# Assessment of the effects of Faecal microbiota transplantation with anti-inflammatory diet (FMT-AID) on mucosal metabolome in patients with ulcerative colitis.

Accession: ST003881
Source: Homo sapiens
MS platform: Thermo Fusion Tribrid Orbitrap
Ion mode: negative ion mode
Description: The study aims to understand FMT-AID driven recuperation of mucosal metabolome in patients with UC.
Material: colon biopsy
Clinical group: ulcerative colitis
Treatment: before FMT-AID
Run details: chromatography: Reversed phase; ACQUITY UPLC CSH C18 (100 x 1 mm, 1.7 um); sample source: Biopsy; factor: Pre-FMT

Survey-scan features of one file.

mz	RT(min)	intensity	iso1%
287.906	3.39	5.5e3	-
146.923	3.42	3.1e4	-
219.078	3.42	2.3e4	-
305.018	3.42	1.7e4	-
160.893	3.42	1.4e4	-
599.098	3.42	1.0e4	-
399.010	3.42	1.0e4	-
418.980	3.42	9.7e3	-
225.113	3.42	8.9e3	-
208.054	3.42	6.8e3	-
425.997	3.42	5.7e3	-
91.013	3.45	4.4e4	-
451.121	3.45	2.7e4	-
179.936	3.45	2.2e4	-
391.901	3.45	2.0e4	-
404.015	3.45	1.2e4	-
161.894	3.45	8.0e3	-
370.003	3.45	7.7e3	-
155.874	3.45	6.7e3	-
174.951	3.45	6.3e3	-
161.026	3.45	5.8e3	-
90.994	3.48	4.4e4	-
383.115	3.48	1.8e4	-
336.891	3.48	8.1e3	-
418.030	3.48	6.4e3	-
340.993	3.51	1.4e4	-
135.012	3.51	1.1e4	-
536.823	3.51	6.6e3	-
139.015	3.51	4.7e3	-
303.050	3.54	8.3e4	-
330.069	3.54	7.0e4	-
397.032	3.54	4.9e4	-
403.049	3.54	4.4e4	-
411.996	3.54	4.4e4	-
268.071	3.54	3.8e4	-
305.047	3.54	2.7e4	-
292.140	3.54	2.3e4	-
365.041	3.54	2.3e4	-
326.057	3.54	2.1e4	-
350.072	3.54	1.8e4	-
365.051	3.54	1.6e4	-
461.978	3.54	1.4e4	-
385.010	3.54	1.3e4	-
328.090	3.54	1.3e4	-
126.020	3.54	1.2e4	-
479.984	3.54	1.2e4	-
471.036	3.54	1.1e4	-
313.079	3.54	9.4e3	-
379.050	3.54	8.0e3	-
277.877	3.54	7.5e3	-
159.103	3.54	7.1e3	-
152.083	3.54	5.6e3	-
342.044	3.57	5.8e4	18
196.985	3.57	1.1e4	-
385.868	3.57	6.9e3	-
337.889	3.57	6.0e3	-
439.889	3.57	5.6e3	-
154.996	3.57	5.2e3	-
263.044	3.59	1.9e4	-
290.063	3.59	1.5e4	-
324.032	3.59	1.5e4	-
163.941	3.59	1.3e4	-
98.025	3.59	1.3e4	-
240.051	3.59	7.9e3	-
377.041	3.59	7.2e3	-
273.073	3.62	6.5e4	-
227.067	3.62	2.1e4	-
410.032	3.62	1.1e4	-
150.982	3.62	6.5e3	-
148.939	3.62	6.3e3	-
184.993	3.62	6.3e3	-
209.935	3.62	5.6e3	-
90.908	3.62	5.4e3	-
363.035	3.65	2.6e4	-
547.120	3.65	2.5e4	-
372.901	3.65	2.4e4	-
369.022	3.65	2.2e4	-
209.927	3.65	1.6e4	-
89.015	3.65	1.6e4	-
384.936	3.65	1.0e4	-
403.879	3.65	9.4e3	-
428.958	3.65	7.8e3	-
212.998	3.65	6.4e3	-
189.889	3.65	5.1e3	-
257.914	3.68	3.0e4	-
91.013	3.68	2.9e4	-
186.929	3.68	2.2e4	-
88.004	3.68	1.2e4	-
421.884	3.68	1.0e4	-
252.904	3.68	7.2e3	-
169.051	3.68	7.0e3	-
90.997	3.68	6.7e3	-
174.960	3.68	6.3e3	-
365.884	3.71	2.4e4	-
213.038	3.71	2.0e4	-
154.975	3.71	1.1e4	-
391.016	3.71	1.1e4	-
227.894	3.71	9.5e3	-
262.912	3.71	8.7e3	-
390.874	3.71	8.6e3	-
240.871	3.71	8.3e3	-
237.908	3.71	8.1e3	-
201.125	3.71	7.6e3	-
203.087	3.71	6.0e3	-
371.901	3.74	2.8e4	-
101.941	3.74	1.2e4	-
191.056	3.74	1.1e4	-
443.866	3.74	8.7e3	-
283.913	3.74	8.6e3	-
286.908	3.74	8.4e3	-
300.902	3.74	7.5e3	-
437.009	3.74	7.4e3	-
229.012	3.74	6.8e3	-
514.894	3.74	6.8e3	-
132.868	3.74	5.4e3	-
312.095	3.77	4.8e4	-
237.092	3.77	3.3e4	-
160.061	3.77	2.9e4	-
379.057	3.77	2.0e4	-
375.878	3.77	1.8e4	-
229.874	3.77	1.5e4	-
286.970	3.77	9.9e3	-
508.876	3.77	7.8e3	-
194.990	3.77	7.3e3	-
335.891	3.80	5.6e4	-
260.024	3.80	4.5e4	14
233.931	3.80	3.6e4	-
174.961	3.80	7.0e3	-
437.906	3.80	6.9e3	-
205.087	3.80	6.6e3	-
237.930	3.83	1.3e4	-
236.927	3.83	1.2e4	-
389.069	3.83	6.5e3	-
384.033	3.86	2.3e4	-
317.100	3.86	1.2e4	-
143.935	3.86	8.2e3	-
238.109	3.86	5.6e3	-
224.999	3.86	5.6e3	-
201.906	3.86	5.3e3	-
182.046	3.89	5.9e4	-
147.066	3.89	3.5e4	-
453.076	3.89	2.2e4	-
171.103	3.89	9.8e3	-
403.049	3.92	9.7e4	14
451.121	3.92	5.6e4	-
325.032	3.92	3.3e4	-
267.082	3.92	3.3e4	-
267.120	3.92	1.8e4	-
533.006	3.92	1.4e4	-
387.023	3.92	1.4e4	-
352.051	3.92	1.2e4	-
343.090	3.92	1.2e4	-
501.966	3.92	9.3e3	-
208.054	3.92	6.2e3	-
172.958	3.92	5.7e3	-
411.996	3.95	9.7e4	-
268.071	3.95	9.0e4	-
627.086	3.95	8.0e4	-
557.137	3.95	5.5e4	-
326.057	3.95	5.2e4	-
350.072	3.95	4.5e4	-
90.994	3.95	4.5e4	-
328.090	3.95	4.3e4	-
365.041	3.95	4.3e4	-
313.040	3.95	3.9e4	-
465.019	3.95	3.7e4	-
135.031	3.95	3.5e4	-
385.010	3.95	3.3e4	-
550.166	3.95	3.1e4	-
365.051	3.95	2.7e4	-
313.079	3.95	2.5e4	-
479.984	3.95	2.1e4	-
461.979	3.95	2.1e4	-
471.036	3.95	2.0e4	-
357.105	3.95	2.0e4	-
366.999	3.95	1.4e4	-
406.991	3.95	1.4e4	-
415.004	3.95	1.3e4	-
177.022	3.95	1.1e4	-
66.768	3.95	1.1e4	-
379.087	3.95	7.4e3	-
112.972	3.95	5.5e3	-
132.038	3.98	8.7e4	13
235.082	3.98	7.6e4	-
87.045	3.98	7.6e4	-
399.116	3.98	6.0e4	-
113.024	3.98	5.2e4	-
267.083	3.98	3.1e4	-
421.098	3.98	2.3e4	-
547.120	3.98	2.2e4	-
288.992	3.98	1.3e4	-
112.004	3.98	9.7e3	-
139.015	3.98	7.7e3	-
229.012	3.98	7.1e3	-
169.087	3.98	6.8e3	-
227.129	3.98	6.3e3	-
246.937	3.98	5.5e3	-
214.987	4.01	4.5e4	-
173.538	4.01	4.4e4	-
221.004	4.01	4.2e4	-
275.958	4.01	2.9e4	-
153.017	4.01	2.9e4	-
282.975	4.01	2.5e4	-
325.940	4.01	1.5e4	-
196.985	4.01	1.3e4	-
332.099	4.01	1.2e4	-
188.994	4.01	1.2e4	-
321.049	4.01	1.0e4	-
139.040	4.01	7.9e3	-
350.962	4.01	7.0e3	-
91.099	4.01	5.5e3	-
268.131	4.04	1.4e4	-
226.966	4.04	8.8e3	-
286.025	4.04	6.2e3	-
238.997	4.07	1.2e4	-
215.140	4.07	7.2e3	-
424.818	4.07	6.1e3	-
155.071	4.07	5.3e3	-
159.939	4.10	8.1e4	-
161.936	4.10	3.7e4	-
190.051	4.10	3.5e4	-
218.049	4.10	2.9e4	-
90.995	4.10	2.6e4	-
411.189	4.10	1.9e4	-
261.978	4.10	1.6e4	-
373.100	4.10	1.3e4	-
162.934	4.10	1.1e4	-
477.566	4.10	1.0e4	-
139.004	4.10	9.5e3	-
237.062	4.10	8.7e3	-
173.014	4.10	8.5e3	-
167.035	4.10	6.9e3	-
207.078	4.13	6.1e4	-
434.072	4.13	5.2e4	-
275.065	4.13	4.4e4	-
497.114	4.13	2.8e4	-
158.941	4.13	1.8e4	-
266.090	4.13	1.8e4	-
196.985	4.13	1.3e4	-
355.235	4.13	1.1e4	-
319.066	4.13	1.1e4	-
237.908	4.13	7.3e3	-
336.891	4.13	7.3e3	-
303.084	4.16	6.7e4	-
257.078	4.16	4.1e4	-
332.074	4.16	2.7e4	-
475.132	4.16	2.5e4	-
396.054	4.16	2.3e4	-
260.916	4.16	2.0e4	-
305.055	4.16	1.9e4	-
320.074	4.16	1.8e4	-
308.162	4.16	1.1e4	-
322.887	4.16	1.1e4	-
465.174	4.16	1.0e4	-
232.945	4.16	9.6e3	-
356.831	4.16	8.7e3	-
443.865	4.16	8.5e3	-
168.991	4.16	8.0e3	-
385.868	4.16	7.6e3	-
385.874	4.16	7.5e3	-
186.904	4.16	7.4e3	-
154.996	4.16	7.3e3	-
251.938	4.16	6.8e3	-
121.944	4.16	6.1e3	-
231.045	4.19	5.6e4	-
255.045	4.19	5.4e4	-
344.040	4.19	4.1e4	-
378.919	4.19	4.0e4	-
426.022	4.19	1.6e4	-
137.035	4.19	1.5e4	-
293.055	4.19	1.3e4	-
185.057	4.19	1.2e4	-
514.893	4.19	9.6e3	-
188.056	4.19	9.1e3	-
325.901	4.19	9.1e3	-
320.887	4.19	7.8e3	-
150.026	4.19	7.8e3	-
142.953	4.19	6.6e3	-
198.041	4.19	6.1e3	-
123.009	4.22	4.6e4	-
616.091	4.22	2.7e4	-
446.906	4.22	1.7e4	-
286.970	4.22	9.9e3	-
331.163	4.22	9.4e3	-
421.884	4.22	9.1e3	-
435.076	4.22	8.2e3	-
246.968	4.22	7.8e3	-
135.902	4.22	6.8e3	-
150.982	4.22	6.7e3	-
309.857	4.22	6.1e3	-
203.087	4.22	6.0e3	-
440.889	4.25	1.8e4	-
275.880	4.25	1.8e4	-
289.886	4.25	1.6e4	-
325.862	4.25	1.6e4	-
328.904	4.25	1.2e4	-
102.933	4.25	1.0e4	-
262.912	4.25	8.9e3	-
268.869	4.25	8.5e3	-
340.152	4.25	8.0e3	-
132.868	4.25	7.9e3	-
452.923	4.25	7.5e3	-
328.046	4.25	7.4e3	-
524.939	4.25	6.1e3	-
420.841	4.25	5.8e3	-
486.221	4.28	3.6e4	-
433.123	4.28	2.3e4	-
272.967	4.28	1.1e4	-
399.200	4.28	1.0e4	-
422.093	4.28	8.2e3	-
174.960	4.28	7.6e3	-
212.998	4.28	7.0e3	-
354.106	4.30	4.9e4	-
90.993	4.30	3.5e4	-
279.099	4.30	2.7e4	-
400.111	4.30	2.1e4	-
118.933	4.30	1.2e4	-
171.947	4.30	1.0e4	-
232.935	4.30	7.7e3	-
208.054	4.30	7.5e3	-
277.087	4.33	6.4e4	-
643.118	4.33	2.9e4	-
132.012	4.33	1.6e4	-
205.035	4.33	1.6e4	-
215.050	4.33	1.4e4	-
379.990	4.33	1.2e4	-
490.975	4.33	1.0e4	-
476.558	4.33	9.9e3	-
184.993	4.33	9.1e3	-
417.102	4.33	9.0e3	-
484.958	4.33	8.4e3	-
199.098	4.33	7.9e3	-
399.010	4.33	7.0e3	-
165.019	4.33	6.9e3	-
351.056	4.36	5.8e4	-
245.114	4.36	4.6e4	-
430.005	4.36	3.7e4	-
197.059	4.36	3.4e4	-
161.082	4.36	3.1e4	-
299.054	4.36	1.6e4	-
160.939	4.36	1.0e4	-
187.061	4.36	9.9e3	-
137.991	4.36	8.7e3	-
175.061	4.36	8.0e3	-
90.773	4.36	7.9e3	-
85.029	4.36	7.6e3	-
123.946	4.36	6.9e3	-
355.000	4.39	9.1e4	14
428.068	4.39	8.9e4	-
300.047	4.39	8.1e4	-
593.147	4.39	7.1e4	-
312.003	4.39	4.5e4	-
431.076	4.39	3.9e4	-
249.049	4.39	3.8e4	-
310.002	4.39	3.4e4	-
542.061	4.39	3.1e4	-
368.034	4.39	3.1e4	-
138.987	4.39	3.0e4	-
422.987	4.39	2.9e4	-
404.982	4.39	2.7e4	-
263.997	4.39	2.5e4	-
246.994	4.39	2.2e4	-
318.010	4.39	2.2e4	-
337.044	4.39	2.2e4	-
376.982	4.39	2.1e4	-
358.977	4.39	2.1e4	-
351.005	4.39	2.0e4	-
436.140	4.39	1.9e4	-
313.998	4.39	1.7e4	-
565.048	4.39	1.7e4	-
158.046	4.39	1.7e4	-
496.055	4.39	1.5e4	-
265.004	4.39	1.5e4	-
423.988	4.39	1.4e4	-
147.045	4.39	1.4e4	-
278.052	4.39	1.3e4	-
306.999	4.39	1.2e4	-
472.970	4.39	1.1e4	-
142.925	4.39	1.1e4	-
485.563	4.39	1.1e4	-
293.055	4.39	9.2e3	-
353.020	4.39	8.7e3	-
127.004	4.39	8.7e3	-
103.920	4.39	7.7e3	-
173.045	4.39	7.2e3	-
466.052	4.39	7.0e3	-
434.125	4.39	6.5e3	-
435.126	4.42	3.2e4	-
399.151	4.42	2.0e4	-
270.146	4.42	1.8e4	-
436.022	4.42	1.3e4	-
213.125	4.42	1.2e4	-
437.583	4.42	1.1e4	-
320.074	4.42	8.5e3	-
139.040	4.42	6.5e3	-
296.100	4.45	7.9e4	-
190.018	4.45	6.0e4	-
300.182	4.45	4.3e4	-
445.580	4.45	2.1e4	-
342.106	4.45	2.1e4	-
